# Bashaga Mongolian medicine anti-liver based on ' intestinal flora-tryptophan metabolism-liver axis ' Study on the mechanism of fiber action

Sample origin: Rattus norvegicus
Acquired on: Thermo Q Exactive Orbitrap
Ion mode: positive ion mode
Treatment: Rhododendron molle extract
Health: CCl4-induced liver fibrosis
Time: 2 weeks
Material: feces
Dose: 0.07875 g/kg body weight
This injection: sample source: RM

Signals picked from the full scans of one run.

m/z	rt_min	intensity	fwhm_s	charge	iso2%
662.4470	7.53	2.1e5	13	-	-
425.3416	7.57	2.0e6	11	1	-
200.2012	7.57	1.8e6	9	-	-
122.5474	7.57	1.8e6	69	-	-
496.3399	7.57	1.7e6	9	-	-
417.3365	7.57	1.7e6	9	1	-
504.3479	7.57	1.2e6	9	1	-
401.2875	7.57	8.5e5	9	-	-
407.3308	7.57	8.1e5	9	-	-
344.3526	7.57	6.1e5	6	-	-
184.0031	7.57	5.9e5	54	-	-
462.2980	7.57	5.9e5	9	-	-
154.0051	7.57	4.8e5	67	-	-
441.3005	7.57	4.6e5	15	-	-
574.3951	7.57	3.9e5	17	-	-
164.0669	7.57	3.9e5	54	-	-
618.4209	7.57	3.9e5	17	1	-
437.3050	7.57	3.5e5	13	-	-
439.2847	7.57	3.2e5	15	-	-
291.2431	7.57	3.1e5	9	-	-
348.3261	7.57	2.7e5	9	-	-
714.3898	7.57	2.7e5	9	-	-
271.2056	7.57	2.4e5	24	-	-
171.9849	7.57	2.1e5	52	-	-
530.3700	7.57	2.0e5	15	-	-
399.3258	7.60	2.2e6	17	1	-
310.6905	7.60	7.2e5	15	-	-
480.3683	7.60	5.2e5	11	-	-
314.3417	7.60	4.3e5	11	-	-
485.2496	7.60	4.2e5	9	-	-
491.2982	7.60	2.8e5	32	-	-
535.3245	7.60	2.7e5	30	-	-
123.0491	7.60	2.4e5	50	-	-
579.3497	7.60	2.3e5	11	-	-
489.3205	7.60	2.3e5	24	-	-
495.3080	7.60	2.1e5	13	-	-
466.3355	7.64	6.5e5	9	-	-
890.4951	7.64	3.6e5	15	1	-
631.3587	7.64	3.6e5	52	-	-
307.2259	7.64	3.0e5	39	-	-
507.2313	7.64	2.5e5	9	-	-
333.2424	7.67	8.3e5	9	-	-
347.2213	7.67	7.4e5	9	-	-
181.1588	7.67	6.7e5	7	-	-
331.2065	7.67	6.2e5	28	-	-
153.1275	7.67	5.7e5	15	-	-
167.1432	7.67	5.3e5	7	-	-
200.2277	7.67	5.2e5	50	-	-
273.2212	7.67	4.7e5	13	-	-
185.1539	7.67	4.7e5	15	-	-
343.2990	7.67	4.6e5	13	-	-
199.1695	7.67	4.6e5	7	-	-
157.1225	7.67	4.5e5	9	-	-
171.1381	7.67	4.4e5	7	-	-
139.1118	7.67	4.1e5	15	-	-
143.1068	7.67	3.8e5	15	-	-
195.1746	7.67	3.6e5	15	-	-
311.2215	7.67	3.5e5	28	-	-
165.0913	7.67	3.4e5	13	-	-
296.2584	7.67	3.4e5	13	-	-
601.3124	7.67	3.3e5	13	-	-
217.6383	7.67	3.0e5	9	-	-
411.2154	7.67	2.7e5	13	-	-
129.0913	7.67	2.6e5	13	-	-
115.0757	7.67	2.6e5	13	-	-
213.1849	7.67	2.3e5	13	-	-
128.9509	7.67	2.0e5	50	-	-
644.4214	7.71	2.0e6	13	1	-
295.2268	7.71	2.0e6	11	1	-
457.3675	7.71	1.8e6	9	1	-
439.3572	7.71	1.5e6	9	1	-
476.2751	7.71	1.0e6	9	-	-
333.2036	7.71	1.0e6	11	-	-
436.2824	7.71	8.0e5	9	-	-
421.3464	7.71	6.1e5	11	-	-
497.3242	7.71	5.2e5	15	-	-
683.5066	7.71	4.1e5	24	1	-
746.4891	7.71	4.1e5	15	-	-
267.1369	7.71	3.6e5	9	-	-
541.4146	7.71	3.4e5	13	-	-
484.3784	7.71	3.2e5	13	-	-
649.3761	7.71	3.0e5	11	-	-
125.0964	7.71	2.9e5	20	-	-
112.9788	7.71	2.2e5	52	-	-
383.3309	7.75	2.2e6	13	-	-
371.2583	7.75	1.6e6	9	-	-
386.3267	7.75	5.4e5	9	-	-
365.3205	7.75	3.8e5	17	-	-
197.1538	7.75	3.5e5	15	-	-
407.2946	7.75	3.1e5	15	-	-
459.3106	7.75	3.0e5	15	-	-
253.2163	7.75	2.1e5	9	-	-
658.4003	7.78	2.1e6	11	1	-
167.0129	7.78	1.8e6	69	-	-
728.4059	7.78	6.0e5	28	1	-
325.2372	7.78	5.9e5	13	-	-
356.3524	7.78	3.7e5	9	-	-
733.3614	7.78	2.4e5	17	-	-
352.2158	7.82	1.2e6	9	1	-
272.2220	7.82	1.0e6	9	-	-
389.3049	7.82	9.2e5	13	1	-
370.1888	7.82	7.6e5	9	-	-
413.3415	7.82	7.1e5	52	1	-
300.2538	7.82	6.8e5	9	-	-
291.1953	7.82	6.6e5	11	-	-
257.2111	7.82	5.7e5	9	-	-
197.1250	7.82	5.2e5	9	-	-
583.4244	7.82	4.9e5	9	-	-
663.3556	7.82	4.4e5	11	-	-
310.2377	7.82	4.0e5	11	-	-
368.1879	7.82	3.7e5	15	-	-
331.1882	7.82	3.6e5	9	-	-
309.2058	7.82	3.5e5	15	-	-
336.2380	7.82	3.5e5	20	-	-
641.4023	7.82	3.2e5	13	-	-
372.1841	7.82	3.1e5	13	-	-
393.2420	7.82	3.1e5	15	-	-
477.3197	7.82	2.8e5	15	-	-
518.3215	7.86	1.4e6	9	1	-
417.3363	7.86	1.3e6	11	-	-
385.3466	7.86	1.2e6	11	1	-
480.3083	7.86	4.5e5	9	-	-
367.3360	7.86	4.3e5	13	-	-
303.2318	7.86	3.9e5	37	-	-
412.3655	7.86	2.5e5	54	-	-
480.3683	7.86	2.4e5	9	-	-
919.9012	7.86	2.3e5	13	-	-
283.2456	7.86	2.3e5	9	-	-
593.3300	7.86	1.9e5	11	-	-
403.7477	7.86	1.9e5	20	-	-
428.3734	7.89	2.2e6	11	1	-
267.2318	7.89	2.1e5	26	-	-
465.1649	7.93	1.5e6	7	-	-
473.3256	7.93	7.6e5	13	1	-
460.2092	7.93	5.7e5	7	-	-
525.3553	7.93	4.9e5	9	-	-
349.2348	7.93	4.8e5	13	-	-
309.2424	7.93	3.8e5	11	-	-
483.3075	7.93	2.8e5	17	-	-
297.2424	7.96	1.9e6	11	1	-
483.3447	7.96	1.6e6	9	1	-
293.2474	7.96	1.2e6	15	1	-
407.3307	7.96	9.0e5	9	-	-
261.2213	7.96	9.0e5	11	-	-
368.3159	7.96	5.2e5	9	-	-
367.2996	7.96	4.3e5	7	-	-
367.2243	7.96	4.3e5	9	-	-
433.3313	7.96	3.8e5	15	-	-
661.5241	7.96	3.5e5	17	-	-
461.3633	7.96	2.7e5	13	-	-
358.3679	8.00	2.4e6	11	1	-
311.2579	8.00	2.0e6	11	-	-
468.3686	8.00	1.6e6	7	-	-
370.2951	8.00	8.7e5	9	-	-
556.3689	8.00	3.9e5	11	-	-
383.3307	8.04	2.5e6	11	1	-
459.3469	8.04	2.4e6	11	1	-
344.3523	8.04	2.0e6	9	1	-
454.3889	8.04	1.8e6	9	-	-
431.3125	8.04	9.4e5	13	-	-
455.3517	8.04	7.4e5	13	1	-
369.3152	8.04	3.0e5	20	-	-
934.5860	8.04	2.5e5	15	-	-
387.2893	8.07	1.6e6	9	-	-
369.2789	8.07	8.7e5	11	-	-
467.3151	8.07	6.4e5	9	-	-
485.3255	8.07	6.1e5	11	-	-
387.2531	8.07	2.3e5	9	-	-
421.3100	8.11	8.3e5	11	-	-
481.3291	8.11	7.6e5	15	1	-
659.3534	8.11	6.3e5	17	1	-
471.2716	8.11	3.1e5	9	-	-
233.1536	8.11	2.2e5	17	-	-
295.2631	8.15	1.6e6	9	1	-
554.4204	8.15	1.5e6	13	1	-
144.0656	8.15	1.2e6	13	-	-
331.2841	8.15	5.6e5	11	-	-
389.2484	8.15	5.2e5	106	-	-
383.2946	8.15	5.1e5	7	-	-
393.3144	8.15	3.3e5	15	-	-
321.2423	8.15	3.2e5	24	-	-
543.2918	8.15	2.6e5	20	-	-
326.2875	8.18	2.5e6	17	1	-
411.3258	8.18	8.4e5	17	-	-
200.2278	8.18	5.1e5	46	-	-
339.2893	8.18	4.9e5	28	-	-
501.3030	8.18	2.6e5	24	-	-
380.3158	8.18	2.5e5	9	-	-
573.3173	8.18	2.3e5	43	-	-
126.0552	8.18	2.0e5	9	-	-
431.3520	8.18	2.0e5	20	-	-
681.3347	8.18	1.9e5	9	-	-
225.2213	8.22	2.5e6	9	-	-
312.3624	8.22	2.1e6	22	1	-
253.2162	8.22	1.9e6	9	-	-
385.3466	8.22	1.3e6	13	1	-
423.3619	8.22	1.3e6	13	-	-
235.2056	8.22	1.2e6	9	-	-
441.3725	8.22	1.2e6	9	-	-
217.1952	8.22	1.2e6	11	-	-
393.2613	8.22	8.5e5	24	1	-
337.2736	8.22	7.9e5	11	-	-
424.3289	8.22	5.0e5	15	-	-
511.3031	8.22	4.8e5	28	-	-
533.2859	8.22	2.5e5	28	-	-
205.1225	8.22	2.2e5	24	-	-
323.2579	8.22	2.1e5	20	-	-
391.3356	8.26	1.1e6	9	-	-
702.4626	8.26	7.4e5	15	1	-
347.2581	8.26	7.3e5	6	-	-
515.3712	8.26	6.9e5	39	1	-
313.2523	8.26	6.5e5	9	-	-
405.2999	8.26	6.3e5	11	-	-
327.2680	8.26	4.3e5	20	-	-
475.3410	8.26	4.2e5	20	-	-
786.4475	8.26	3.3e5	37	1	-
475.2823	8.26	3.2e5	30	-	-
165.1639	8.26	3.0e5	22	-	-
473.3084	8.26	3.0e5	15	-	-
139.1118	8.26	2.6e5	28	-	-
804.5301	8.26	2.1e5	11	-	-
193.1588	8.29	2.4e6	9	1	-
359.2944	8.29	2.2e6	9	-	-
189.1638	8.29	2.1e6	9	-	-
177.1639	8.29	2.1e6	13	1	-
175.1482	8.29	1.9e6	13	-	-
415.3029	8.29	1.6e6	9	-	-
515.3344	8.29	1.4e6	9	1	-
219.1744	8.29	1.3e6	11	-	-
187.1483	8.29	1.3e6	9	1	-
133.1013	8.29	1.3e6	11	-	-
203.1795	8.29	1.3e6	11	-	-
233.1900	8.29	1.3e6	11	-	-
161.1325	8.29	1.2e6	11	-	-
207.1744	8.29	1.2e6	9	-	-
201.1638	8.29	1.1e6	9	-	-
149.1326	8.29	1.0e6	26	-	-
163.1482	8.29	1.0e6	24	-	-
215.1794	8.29	1.0e6	11	-	-
221.1901	8.29	1.0e6	9	-	-
147.1169	8.29	9.9e5	11	-	-
487.3402	8.29	9.0e5	11	-	-
159.1169	8.29	8.9e5	11	-	-
245.1900	8.29	8.7e5	11	-	-
135.1169	8.29	8.4e5	26	-	-
173.1326	8.29	7.2e5	11	-	-
259.2055	8.29	6.5e5	9	-	-
119.0859	8.29	6.1e5	11	-	-
247.1695	8.29	6.0e5	11	-	-
493.2928	8.29	5.6e5	22	-	-
145.1013	8.29	5.5e5	13	-	-
397.3101	8.29	5.5e5	13	-	-
337.2048	8.29	5.2e5	11	-	-
464.2888	8.29	5.2e5	17	-	-
247.2056	8.29	5.1e5	15	-	-
199.1694	8.29	4.9e5	24	-	-
305.2474	8.29	4.9e5	22	-	-
229.1950	8.29	4.4e5	13	-	-
329.2473	8.29	4.3e5	13	-	-
111.1172	8.29	4.2e5	19	-	-
181.1588	8.29	4.1e5	22	-	-
407.3155	8.29	3.9e5	15	-	-
153.1275	8.29	3.6e5	30	-	-
485.3611	8.29	3.6e5	9	-	-
407.2944	8.29	3.5e5	9	-	-
552.4019	8.29	3.5e5	19	-	-
495.3444	8.29	3.2e5	17	-	-
131.0857	8.29	3.2e5	13	-	-
217.1588	8.29	3.1e5	24	-	-
255.2107	8.29	3.1e5	30	-	-
647.4491	8.29	2.9e5	13	-	-
721.3963	8.29	2.8e5	13	-	-
191.1066	8.29	2.8e5	28	-	-
105.0703	8.29	2.7e5	33	-	-
177.1274	8.29	2.7e5	17	-	-
427.2667	8.29	2.6e5	28	-	-
137.0962	8.29	2.5e5	39	-	-
389.7500	8.29	2.4e5	91	-	-
389.2681	8.29	2.3e5	20	-	-
679.4753	8.29	2.3e5	17	-	-
301.2163	8.29	2.1e5	17	-	-
108.0233	8.29	1.9e5	96	-	-
302.6929	8.33	2.5e6	9	2	-
221.1536	8.33	1.9e6	9	-	-
231.1743	8.33	1.5e6	11	-	-
716.4419	8.33	1.4e6	15	1	-
345.2039	8.33	1.1e6	24	-	-
466.3683	8.33	1.1e6	9	-	-
343.2630	8.33	1.1e6	9	-	-
337.2370	8.33	1.0e6	9	-	-
179.1431	8.33	1.0e6	22	-	-
191.1794	8.33	8.2e5	11	-	-
446.3258	8.33	5.6e5	9	-	-
275.2004	8.33	4.8e5	15	-	-
185.1326	8.33	4.4e5	11	-	-
213.1638	8.33	3.5e5	9	-	-
151.0754	8.33	3.5e5	13	-	-
203.1430	8.33	3.2e5	22	-	-
465.3573	8.33	3.2e5	17	-	-
505.3510	8.33	2.5e5	46	-	-
193.1224	8.33	2.0e5	35	-	-
130.1636	8.33	2.0e5	63	-	-
207.1380	8.33	1.9e5	20	-	-
295.2268	8.36	2.2e6	20	1	-
608.4310	8.36	8.6e5	9	1	-
480.3448	8.36	6.8e5	9	-	-
297.2788	8.36	6.7e5	46	1	-
429.3367	8.36	6.7e5	24	1	-
412.3421	8.36	6.1e5	9	-	-
267.2318	8.36	5.7e5	17	-	-
482.3603	8.36	4.8e5	9	-	-
403.2837	8.36	4.2e5	15	-	-
258.2428	8.36	3.9e5	15	-	-
265.1797	8.36	3.1e5	15	-	-
372.3707	8.36	2.7e5	96	-	-
690.4030	8.36	2.4e5	41	-	-
327.2320	8.36	2.1e5	15	-	-
513.3188	8.36	1.9e5	54	-	-
377.2689	8.40	9.5e5	9	1	-
484.3843	8.40	6.8e5	9	-	-
495.3084	8.40	1.9e5	46	-	-
372.3834	8.44	1.8e6	11	1	-
455.3152	8.44	1.6e6	11	1	-
315.2530	8.44	1.1e6	9	-	-
373.2732	8.44	9.7e5	41	1	-
440.3587	8.44	7.2e5	9	-	-
522.4512	8.44	2.2e5	9	-	-
200.2240	8.44	2.2e5	85	-	-
441.2997	8.47	2.3e6	9	1	-
468.3081	8.47	9.0e5	11	-	-
312.2532	8.47	7.8e5	11	-	-
471.3458	8.47	6.9e5	11	-	-
335.2791	8.47	6.2e5	6	-	-
499.3398	8.47	6.1e5	11	-	-
396.3325	8.47	6.0e5	15	-	-
413.2662	8.47	6.0e5	13	1	-
313.2351	8.47	5.0e5	9	-	-
291.2527	8.47	4.5e5	6	-	-
630.4425	8.47	4.3e5	11	-	-
456.3554	8.47	2.0e5	9	-	-
341.2839	8.51	1.3e6	9	-	-
210.1328	8.51	1.3e6	11	-	-
396.2043	8.51	9.8e5	11	-	-
378.2316	8.51	9.2e5	15	-	-
635.4553	8.51	7.1e5	9	-	-
165.1276	8.51	6.7e5	11	-	-
353.1772	8.51	6.3e5	9	-	-
211.1694	8.51	5.7e5	13	-	-
197.1537	8.51	5.6e5	13	-	-
185.1538	8.51	5.3e5	11	-	-
151.1118	8.51	4.8e5	24	-	-
225.1849	8.51	4.4e5	11	-	-
167.1431	8.51	4.3e5	19	-	-
343.2216	8.51	4.1e5	11	-	-
171.1380	8.51	4.0e5	19	-	-
221.2263	8.51	4.0e5	11	-	-
398.1995	8.51	3.8e5	11	-	-
183.1381	8.51	3.5e5	13	-	-
189.6194	8.51	3.5e5	11	-	-
125.1327	8.51	3.5e5	13	-	-
169.1224	8.51	3.4e5	13	-	-
394.2036	8.51	2.9e5	15	-	-
198.6250	8.51	2.8e5	9	-	-
137.1326	8.51	2.7e5	48	-	-
125.0963	8.51	2.5e5	33	-	-
362.2540	8.51	2.5e5	9	-	-
143.1068	8.51	2.4e5	26	-	-
157.1224	8.51	2.1e5	19	-	-
201.2348	8.51	2.1e5	26	-	-
385.3833	8.51	2.0e5	24	-	-
464.3136	8.54	1.8e6	11	1	-
272.2583	8.54	1.1e6	15	-	-
371.3673	8.54	9.6e5	108	-	-
568.4273	8.54	9.3e5	52	-	-
322.2740	8.54	9.2e5	9	-	-
717.3954	8.54	8.4e5	20	1	-
314.2874	8.54	6.6e5	11	-	-
586.4154	8.54	6.1e5	7	-	-
195.1382	8.54	5.3e5	11	-	-
397.3467	8.54	5.0e5	35	1	-
453.3575	8.54	3.7e5	13	-	-
179.1795	8.54	3.5e5	24	-	-
395.2404	8.54	3.0e5	13	-	-
502.3586	8.54	2.9e5	28	-	-
457.2931	8.54	2.3e5	19	-	-
351.2506	8.58	2.5e6	15	1	-
469.2928	8.58	1.6e6	24	-	-
428.3156	8.58	8.4e5	9	-	-
286.2376	8.58	5.5e5	9	-	-
418.2692	8.58	5.4e5	67	-	-
469.3293	8.58	5.3e5	15	-	-
481.2932	8.58	5.1e5	22	-	-
434.3236	8.58	4.8e5	11	-	-
316.1832	8.58	4.5e5	24	2	-
491.2748	8.58	2.4e5	26	-	-
435.3267	8.58	2.3e5	11	-	-
739.3753	8.58	2.2e5	22	-	-
443.3162	8.58	2.2e5	11	-	-
391.3206	8.62	1.2e6	9	-	-
394.3312	8.62	7.7e5	9	-	-
